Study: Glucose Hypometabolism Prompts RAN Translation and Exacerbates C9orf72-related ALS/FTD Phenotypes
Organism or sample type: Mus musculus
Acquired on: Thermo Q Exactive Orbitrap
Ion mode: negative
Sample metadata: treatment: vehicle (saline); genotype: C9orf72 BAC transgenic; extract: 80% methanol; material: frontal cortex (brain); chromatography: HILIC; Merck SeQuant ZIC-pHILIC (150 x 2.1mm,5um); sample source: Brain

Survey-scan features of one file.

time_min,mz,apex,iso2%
10.05,320.092,4.6e4,-
10.05,229.996,4.4e4,-
10.05,382.995,4.3e4,-
10.05,233.978,3.9e4,-
10.05,139.007,3.4e4,-
10.05,234.975,3.3e4,-
10.05,258.920,3.0e4,-
10.05,353.021,2.5e4,-
10.05,250.986,2.3e4,-
10.05,125.043,2.1e4,-
10.07,191.067,7.7e4,-
10.07,132.868,5.5e4,-
10.07,216.087,4.6e4,-
10.07,300.039,4.2e4,-
10.07,195.906,3.8e4,-
10.07,226.039,3.8e4,-
10.07,371.083,3.5e4,-
10.07,281.087,3.2e4,-
10.07,362.969,3.0e4,-
10.07,302.000,2.8e4,-
10.07,212.834,2.8e4,-
10.07,406.902,2.5e4,-
10.07,229.000,2.1e4,-
10.07,99.045,2.1e4,-
10.09,313.113,1.2e5,-
10.09,125.899,9.1e4,-
10.09,390.981,7.9e4,-
10.09,397.004,5.0e4,-
10.09,351.005,4.4e4,-
10.09,116.928,4.2e4,-
10.09,387.060,4.1e4,-
10.09,345.023,4.1e4,-
10.09,321.023,3.9e4,-
10.09,149.944,3.8e4,-
10.09,134.865,3.7e4,-
10.09,485.150,2.1e4,-
10.09,100.985,2.0e4,-
10.11,299.969,1.9e5,-
10.11,365.135,9.3e4,-
10.11,320.026,7.3e4,-
